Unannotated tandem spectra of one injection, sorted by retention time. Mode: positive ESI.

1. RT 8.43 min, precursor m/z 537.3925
# +++ over 40%
537.3961
# + up to 10%
530.7574 530.4736 525.6725 516.0503 497.2674 488.3974 457.8323 427.1982 421.7839 395.2778 387.3270 384.3322 369.2154 358.2292 324.1297 286.9745 282.2755 270.9633 242.2861 238.2167 235.1402 170.1402 153.0941 145.0233 105.8948 89.0783 86.1040

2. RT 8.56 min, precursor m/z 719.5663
# +++ over 40%
184.0767
# ++ 10 to 40%
579.5394 578.5248 577.5230 576.2589 561.6221 561.5421 496.1878 478.3297 454.2000 378.2896 353.2549 316.1177 308.3587 308.2961 306.1601 265.2729 247.2383 214.1572 185.9636 185.0798 164.0081 143.9891 138.0599 135.1259 120.9723 97.1102
# + up to 10%
253.1113

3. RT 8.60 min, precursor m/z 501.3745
# +++ over 40%
501.3741
# ++ 10 to 40%
454.3890 319.2557 256.2605 113.0119 93.0747
# + up to 10%
499.3216 479.3284 478.1845 425.1994 415.3418 387.2172 382.9536 354.0649 347.1197 324.2977 313.2639 311.2862 266.9502 255.0432 251.0527 232.1745 185.0046 166.0682 161.0981 154.0497 145.1310 131.1759

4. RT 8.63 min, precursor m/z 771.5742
# +++ over 40%
630.5507 629.5509 627.5344 366.1434
# ++ 10 to 40%
769.5450 761.5798 760.5868 756.5403 710.6086 673.0088 628.5328 574.5455 549.5303 529.4943 395.1791 388.3018 274.0919 265.2837 243.1911 204.0838 197.0403 186.0775 185.0858 184.0768 162.9681 146.9977 126.0658 125.0658

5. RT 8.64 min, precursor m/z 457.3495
# +++ over 40%
457.3509
# ++ 10 to 40%
441.3156 375.9380 365.1781 357.7331 285.7101 247.0597 201.0890 184.0710 177.1150 161.1035 133.1092 127.1193 121.1120 108.0989 81.0818
# + up to 10%
452.4935 383.8340 331.2077 315.9688 313.2750 270.1397 216.9760 111.1225 95.0914

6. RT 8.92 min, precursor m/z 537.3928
# +++ over 40%
537.3943
# + up to 10%
535.3242 522.9828 518.1932 516.2538 507.3541 497.2677 493.3083 440.9312 433.2553 369.3416 369.2110 347.1757 331.0231 311.2915 284.2804 282.2732 243.2129 237.1503 209.0532 177.1096 166.9816 161.1059 156.9799 123.1262 118.0948 117.0818 89.0690

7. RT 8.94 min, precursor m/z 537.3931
# +++ over 40%
537.3939
# ++ 10 to 40%
503.9080 457.3479 447.2021 282.2749 256.2650 156.0176 140.0849 117.0259 79.0968
# + up to 10%
535.3704 535.3244 535.2416 464.1879 459.2076 455.2121 453.2590 453.1363 442.2932 355.0798 349.4054 300.3027 242.2869 223.0466 170.0911 163.0342 143.0173 127.0453

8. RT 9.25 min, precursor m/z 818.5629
# +++ over 40%
184.0768
# ++ 10 to 40%
818.5751 775.5197 679.5598 677.5402 636.6341 630.5457 629.5453 451.3835 187.0901 186.1126 120.9787
# + up to 10%
815.5084 760.5738 696.5686 683.4935 677.6025 656.6192 654.5528 398.2642 365.2925 330.2140 268.0010 186.0857 164.0151 117.0777 98.9897 61.0079

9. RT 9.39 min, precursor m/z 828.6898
# +++ over 40%
630.6145 264.2694
# ++ 10 to 40%
812.6946 811.6690 810.6750 650.6389 649.6280 648.6248 632.6321 631.6213 282.2853 265.2745 252.2698 247.2403 184.0752
# + up to 10%
814.4997 612.6172 546.5357 384.3860 341.3206 266.2673 264.3328 252.3082 138.0830 135.1241 122.1123 99.0864 83.1041

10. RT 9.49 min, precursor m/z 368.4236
# +++ over 40%
368.4250 325.3267 324.3281
# ++ 10 to 40%
349.3644 265.2814 264.2717 199.0813 185.0832 184.0745 178.9928 125.0036 121.9073 119.0905 110.1065 98.9904
# + up to 10%
349.3309 326.3246 324.3768 305.1376 293.2859 280.1995 196.0945 166.0735 150.9790 135.1209 96.0882

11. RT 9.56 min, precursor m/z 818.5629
# +++ over 40%
818.5639 184.0778
# ++ 10 to 40%
815.5372 776.5177 775.5115 763.6028 760.5803 679.5538 677.5485 631.5466 629.5461 266.2751 187.1277 186.0795 185.0883 184.1270 177.1148 164.0129 125.0079 121.0572 120.9741
# + up to 10%
815.0605 681.5756 562.2706 385.2698 313.9610 235.0609 146.9951

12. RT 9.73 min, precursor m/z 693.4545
# +++ over 40%
693.4548
# ++ 10 to 40%
691.5648 691.4459 691.3725 690.4253 689.8941 649.5263 580.4067 552.5000 505.3434 478.3415 257.2290 221.2215 215.1273 211.0958 197.0782 123.0423
# + up to 10%
689.3616 660.7248 607.3869 531.3027 522.2828 467.2377 438.2013 437.2115 359.2006 307.1548 104.1188

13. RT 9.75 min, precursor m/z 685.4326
# +++ over 40%
685.4312
# ++ 10 to 40%
124.9900
# + up to 10%
683.4432 682.5153 674.6331 664.4744 609.3876 607.7498 560.3485 555.3202 548.4043 521.3737 496.3097 496.2654 475.3455 440.1988 355.2139 351.2463 323.1458 313.2777 310.2978 298.1770 263.1830 253.0723 239.1468 228.1335 117.0989 115.0771

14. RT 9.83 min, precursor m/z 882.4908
# +++ over 40%
882.4881 305.9811
# ++ 10 to 40%
880.5129 838.0572 761.5881 627.5367 579.5159 537.2802 454.1519 419.3582 407.2068 388.3564 349.1931 344.0342 339.2798 306.9885 306.0408 303.9969 269.2285 267.2784 258.2117 228.2088 217.1063 203.1262 193.1355 184.0851 104.1248 99.0863

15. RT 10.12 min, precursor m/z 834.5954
# +++ over 40%
653.5455 652.5394 651.5331 184.0754
# ++ 10 to 40%
834.5897 832.5738 745.4811 654.5523 650.5215 341.3030 298.9810 283.9973 268.0003 211.0985 208.0032 177.1042 174.0909 173.0826 170.0961 168.8591 168.1135 146.9892 131.0894 128.0733 120.9719 103.9443 91.0608 87.1064

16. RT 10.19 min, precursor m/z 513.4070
# +++ over 40%
513.4098
# ++ 10 to 40%
510.5340 452.9081 450.2426 447.3579 371.2277 361.2231 319.7964 311.3114 291.2301 256.2668 229.1229 190.8800 180.1170 149.1335 146.0522 140.0708 111.0681
# + up to 10%
511.9004 511.3712 511.1900 465.3709 464.5051 439.2593 426.2625 381.6795 354.8178 91.0647

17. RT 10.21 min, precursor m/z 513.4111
# +++ over 40%
513.4099
# ++ 10 to 40%
257.2643
# + up to 10%
511.4055 511.3336 508.5326 507.1662 484.3077 473.8136 470.3066 469.3286 434.0710 424.8148 424.5199 424.4216 418.3498 361.7899 336.8095 313.1201 284.3039 283.3094 283.2709 259.1136 256.2645 239.1136 239.0828 232.8417 193.0473 137.1363

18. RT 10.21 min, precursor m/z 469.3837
# +++ over 40%
469.3825
# ++ 10 to 40%
267.0025
# + up to 10%
467.8081 466.8041 466.5292 466.4176 461.7969 453.3310 447.2989 423.2962 405.0962 370.3166 335.2863 301.1818 283.2658 238.1555 229.2131 181.1267 179.1525 177.0885 174.9366 163.0190 109.1035

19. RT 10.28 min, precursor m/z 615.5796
# +++ over 40%
615.5770
# ++ 10 to 40%
613.4033 545.3419 428.2715 139.0915
# + up to 10%
613.4980 613.4636 613.3372 610.8422 605.8950 573.3074 571.4194 569.4586 567.5864 534.3956 485.2573 481.2502 472.3996 459.3523 447.3786 361.2758 345.1859 331.2256 312.3021 285.3069 265.1672 254.1554 160.1461

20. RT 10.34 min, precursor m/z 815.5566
# +++ over 40%
815.5625 813.6108 630.5485 629.5479 184.0772
# ++ 10 to 40%
813.5540 813.4324 812.6136 812.5263 811.6113 631.5559 507.3446 451.7784 390.2783 389.2775 374.2743 360.2409 318.1309 302.1999 291.2126 215.1523 186.1323 175.1319 154.1040 130.1217 118.0947 106.0912 86.1039

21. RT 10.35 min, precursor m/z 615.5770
# +++ over 40%
615.5763
# ++ 10 to 40%
613.5516 613.4186 612.9018 612.4294 612.1638 611.9032 592.8762 573.3592 489.3114 487.3259 475.3026 424.4087 299.3041 283.2606 263.1574 249.2230 227.1949 215.1320 162.9096 97.0687
# + up to 10%
613.9258 612.3753 483.9572 459.4200 353.2201 269.2513 165.1371

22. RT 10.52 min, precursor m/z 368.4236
# +++ over 40%
368.4230
# ++ 10 to 40%
365.3636 349.3242 324.3242 200.1989 81.0781
# + up to 10%
366.1354 325.3307 321.2728 319.8101 311.9810 311.0828 265.2672 264.2646 261.2165 251.1283 242.1535 227.8065 201.9211 196.8632 191.1269 184.1890 183.1916 149.1357 139.1104 126.8839 125.0123 80.9565

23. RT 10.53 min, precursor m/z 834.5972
# +++ over 40%
184.0755
# ++ 10 to 40%
832.6621 775.5312 773.5231 756.9705 654.5491 653.6277 653.5532 652.5326 651.5322 561.2292 543.2497 427.1774 409.1867 382.1994 355.0681 247.1187 208.0018 186.0741 185.0797 184.9289 184.1080 173.1610 161.1360 159.1162 122.0762 117.0795 98.9973

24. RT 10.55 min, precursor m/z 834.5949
# +++ over 40%
184.0756
# ++ 10 to 40%
834.5897 653.5492 652.5413 651.5397 385.2743 199.1121 185.0802 146.9880
# + up to 10%
775.5287 773.4895 650.5245 629.5392 591.3528 420.7477 394.7445 387.3036 323.0248 268.0069 265.9964 265.2707 208.0004 200.1203 187.1060 145.1047 137.1339 129.8476 120.9785

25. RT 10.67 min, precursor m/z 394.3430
# +++ over 40%
394.3463 134.1026
# ++ 10 to 40%
323.2690 223.1559 214.0107 106.0747
# + up to 10%
350.2559 348.6914 336.3018 326.3877 323.0314 310.3327 295.2186 282.2089 261.0845 239.2851 213.8218 196.1191 189.0083 177.0643 168.0798 167.0685 137.0778 135.1068 122.9671 114.0728 95.0814 94.0686

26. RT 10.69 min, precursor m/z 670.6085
# +++ over 40%
670.6079
# ++ 10 to 40%
558.9440 286.1942 108.0948 87.0547
# + up to 10%
668.6102 668.4586 667.5646 649.4106 591.3735 586.6109 550.4141 545.4167 533.3168 483.3461 437.3492 402.4322 368.1205 333.2187 313.1977 311.3009 299.3185 257.1050 247.2067 227.2373 206.1407 203.1266 123.0469

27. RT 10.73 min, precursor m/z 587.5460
# +++ over 40%
587.5449
# ++ 10 to 40%
585.4720
# + up to 10%
585.2969 579.3965 524.3745 519.7417 511.2388 483.0482 423.3203 405.1838 399.2358 387.7614 361.1925 328.9826 325.3189 300.7815 299.3078 285.2933 284.2836 283.2847 278.2894 274.2849 236.9421 221.2363 209.0847 181.0115 175.0180 135.1232

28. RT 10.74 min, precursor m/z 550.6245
# +++ over 40%
550.6262
# ++ 10 to 40%
548.5074 548.4516 548.0606 547.3647 531.3851 517.4828 474.2676 295.2737 186.1284 177.1175 115.0879
# + up to 10%
547.4372 547.3256 547.1628 519.3656 506.3827 503.5016 474.3542 394.2943 382.2735 371.2502 369.2039 340.3535 333.2291 302.8293 289.1067 201.1198

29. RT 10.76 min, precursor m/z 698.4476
# +++ over 40%
339.2866
# ++ 10 to 40%
698.4395 653.4473 561.5159 467.2885 429.2806 390.2676 365.2646 364.2593 331.2495 313.2752 311.2484 310.3118 279.2625 271.2019 263.2668 231.9776 215.1610 206.1405 203.1260 200.1250 175.1388 157.1240 153.1259 117.0966 111.0866 99.0882 61.9708

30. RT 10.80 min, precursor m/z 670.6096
# +++ over 40%
670.6073
# ++ 10 to 40%
668.9256 668.3961 667.4714 667.4135 667.1222 650.1547 595.3089 585.5061 579.4828 545.4021 487.7784 402.0809 371.2465 313.2747 283.2590 271.1238 255.1292 253.1391 233.1875 227.1202 222.1568 220.9408 216.1655 211.0987 210.1236 127.1214 99.0567

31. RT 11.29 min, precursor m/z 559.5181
# +++ over 40%
559.5165
# ++ 10 to 40%
557.4902 515.3274 428.7542
# + up to 10%
557.4495 557.3906 539.3808 537.2592 527.3894 520.8589 519.2858 502.8255 456.9241 456.7499 440.2399 390.8770 377.0150 373.2458 371.2400 371.1519 315.1820 227.0520 185.1162 176.0685 160.1340 147.1283 129.0384 124.0480

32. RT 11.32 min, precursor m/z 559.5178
# +++ over 40%
559.5133
# ++ 10 to 40%
515.4018 515.3238 513.4720 457.2852 394.2600 393.1911 310.2991 307.1536 243.8742 131.0808 80.9603
# + up to 10%
557.4843 557.4442 516.3364 515.4514 513.3369 486.5650 439.2726 401.2221 351.2404 289.1920 269.0044 256.9142 251.1166 216.9149

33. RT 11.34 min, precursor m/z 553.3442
# +++ over 40%
550.6265
# ++ 10 to 40%
553.3372 551.6285 551.3441 550.7454 519.0494 510.9970 509.4299 419.2044 417.2612 395.3536 383.2425 344.1235 311.2133 304.1526 283.2728 283.0889 282.2700 272.1103 259.0914 255.1613 242.2830 225.0761 197.1259 133.0923 127.1575 118.0993 87.0521

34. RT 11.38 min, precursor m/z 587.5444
# +++ over 40%
587.5436
# ++ 10 to 40%
585.4675 474.3888 447.2816 433.2260 357.1389 302.9019 242.2929 200.9591 165.0657 148.1857
# + up to 10%
565.3529 560.8669 519.1888 510.4479 497.5067 474.1723 445.4085 401.2082 398.1641 385.7754 384.2113 326.7869 322.1179 283.2856 252.9714 219.0714 171.0671

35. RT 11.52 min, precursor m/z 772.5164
# +++ over 40%
184.0754
# ++ 10 to 40%
769.4202 733.5073 729.4830 723.4843 713.5256 712.5012 673.4933 635.5334 629.5410 627.5406 459.2710 448.3332 373.2636 357.2253 341.3003 315.2938 307.2941 255.2370 242.9214 233.1813 203.1347 173.1637 158.9659 146.9829 124.0873 117.0967 93.0747

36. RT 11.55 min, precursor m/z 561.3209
# +++ over 40%
561.3279 559.5127
# ++ 10 to 40%
559.4580 559.3768 516.3260 515.3208 504.3541 474.4497 457.2736 406.2971 400.2932 338.7238 337.1232 334.1734 310.3201 308.3405 282.2810 269.2516 231.0645 215.0768 172.9782 131.0986 111.1015 90.9831
# + up to 10%
524.6251 513.4528 505.0195 471.9115

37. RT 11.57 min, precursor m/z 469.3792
# +++ over 40%
469.3757 467.5230 467.3068 451.3580 426.2965 345.2757 333.0127 300.9964 264.1075 242.7706 242.2877 240.1482 237.1266 215.1446 158.9766 146.0526 106.9594
# ++ 10 to 40%
466.5358 401.1940 399.1898 387.1330 327.1369 324.1274 316.2029 281.2196 280.8464 263.1521 135.0960

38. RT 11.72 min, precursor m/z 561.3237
# +++ over 40%
561.3204 559.5174 559.3816
# ++ 10 to 40%
559.3224 558.4594 517.3201 516.3259 515.3213 504.0059 475.1383 359.0763 336.2952 317.1639 301.1471 299.3181 291.2366 283.1687 282.2847 158.9685 156.9923 137.0990 90.9850
# + up to 10%
557.0557 419.2811 295.2260 163.0011 162.1242 162.0483

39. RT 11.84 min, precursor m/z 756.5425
# +++ over 40%
184.0745
# ++ 10 to 40%
756.5464 697.4675 614.5533 573.4883 392.2881 363.2845 361.2697 307.3098 244.9629 206.8961 146.9883 95.0946 86.1016
# + up to 10%
754.5695 670.4133 647.8414 647.4216 593.3668 552.5098 551.2031 495.2497 346.9550 305.1530 231.1205 216.9241 215.1629 184.1071

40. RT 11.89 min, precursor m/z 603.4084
# +++ over 40%
603.4054
# ++ 10 to 40%
595.8870 535.4260 509.4658 496.3378 488.4114 461.2506 403.2661 399.2762 383.1257 379.2292 373.2451 301.2889 295.2195 248.9977 227.1984 204.1250 184.8941 89.9039 82.9557
# + up to 10%
560.3878 555.5139 554.4462 327.1469 283.1624 226.9078 207.9971 133.0909

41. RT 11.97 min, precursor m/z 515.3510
# +++ over 40%
515.3540
# ++ 10 to 40%
513.4185 513.3257 484.2716 473.2862 469.3123 453.1438 434.9982 411.2657 400.2408 381.8028 377.2371 317.1280 315.1862 305.0954 304.9322 284.2899 284.2597 283.2920 282.2925 259.2762 250.1903 212.8753 209.0815 208.8976 158.9607 145.1668 122.0805

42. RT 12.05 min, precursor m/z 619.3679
# +++ over 40%
619.3669
# ++ 10 to 40%
617.6237 617.5408 617.3952 616.5110 616.2412 588.8976 571.4788 498.2365 492.5556 483.0854 464.5195 455.9946 443.2067 401.2539 375.2498 371.2826 371.1562 296.3281 247.2075 233.1248 230.1418 215.1769 206.9898 183.0802 173.0312 162.0186 133.0844

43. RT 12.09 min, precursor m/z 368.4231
# +++ over 40%
368.4237
# ++ 10 to 40%
325.3281 324.3255 184.1760 104.9314
# + up to 10%
366.1197 326.3230 313.1474 309.1397 302.8564 267.2682 264.1673 257.9112 231.1245 231.1033 213.1102 200.0778 186.0332 183.1893 170.1010 162.0530 153.8202 145.0087 127.1570 109.1095 103.1292 97.1077 81.0762

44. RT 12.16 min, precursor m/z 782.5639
# +++ over 40%
782.5596 723.4807 390.3065 389.3024 146.9832
# ++ 10 to 40%
724.4811 600.4983 599.5009 579.5367 577.5152 423.2727 392.2885 391.3025 390.4664 389.3539 386.3607 307.2997 259.2377 244.1743 229.1417 200.1228 184.0789 109.1057 107.9726 97.0686 87.0522 86.1038 82.0833

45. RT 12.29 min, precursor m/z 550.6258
# +++ over 40%
550.6290
# ++ 10 to 40%
548.4341 545.6816 533.3400 405.2967 403.2463 393.3720 348.0397 334.9629 307.1414 286.9953 266.9931 249.0040 168.1113 160.0357 157.0897 135.0056
# + up to 10%
481.2640 347.2466 313.1768 303.2278 298.9818 295.1548 292.0587 284.8139 268.0140 162.9710 133.0909

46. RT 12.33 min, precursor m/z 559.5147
# +++ over 40%
559.5149
# ++ 10 to 40%
557.4443 556.4169 517.3961 516.3431 515.3204 501.4333 461.3431 457.2798 432.2744 429.8147 400.2646 312.8802 268.0944 261.1456 257.2126 245.1102 243.1163 226.9538 225.1111 216.9169 209.0786 205.0655 181.0915 146.0398 135.0075 101.0626 81.0816

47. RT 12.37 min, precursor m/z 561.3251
# +++ over 40%
561.3290 559.5160 559.3823
# ++ 10 to 40%
559.8141 559.5978 558.4510 515.3126 495.9793 469.3162 457.2762 371.2701 357.0570 344.2158 342.9851 342.0286 341.1542 310.3093 301.2166 299.3015 242.2872 233.1849 231.0921 218.9218 213.0762 209.9368 163.0293 158.9612 95.0938

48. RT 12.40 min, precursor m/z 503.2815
# +++ over 40%
503.2852 457.2809
# ++ 10 to 40%
501.4712 501.3777 470.0232 469.3253 465.0159 458.2827 445.3009 439.8519 438.1942 402.6522 399.2323 387.3165 375.3416 369.2700 369.0217 355.1405 311.9857 295.1517 261.2239 242.8509 235.1318 233.0789 230.9896 190.8666 135.0127 99.1005

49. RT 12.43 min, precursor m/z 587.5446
# +++ over 40%
587.5436
# ++ 10 to 40%
585.5297 585.4902 555.3818 542.4672 539.4574 538.5390 534.3309 355.1544 292.1566 213.1077 207.0661
# + up to 10%
559.3615 543.4446 526.3837 497.4092 493.5950 461.0279 399.3271 389.3326 383.2768 349.1821 307.2244 284.0088 251.0907 251.0088 243.1012 226.9584

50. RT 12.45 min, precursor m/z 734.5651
# +++ over 40%
184.0761
# + up to 10%
734.5745 732.5573 715.5150 692.7548 667.4886 665.4769 620.4518 570.3240 565.3173 505.3118 464.8065 414.2592 336.1295 326.8357 311.1552 293.2945 289.1087 282.9967 273.1621 254.0717 185.0795 184.8903 140.0747 125.0096 118.1071 86.1075 78.9250

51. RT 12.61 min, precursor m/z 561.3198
# +++ over 40%
559.5126
# ++ 10 to 40%
561.3239 559.3765 559.3049 558.1537 529.7502 524.4016 517.3289 515.3112 513.5199 481.3021 473.1123 469.4658 457.2624 404.0841 385.0690 293.2890 282.2694 281.1684 248.9282 241.1092 225.1860 203.1800 197.0056
# + up to 10%
379.2052 330.8528 288.9613 228.9541

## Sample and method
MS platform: maXis
Run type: pooled QC
Method: C18 reverse phase, ESI positive, maXis impact HD
Data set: GF vs. SPF Mouse Duodenum
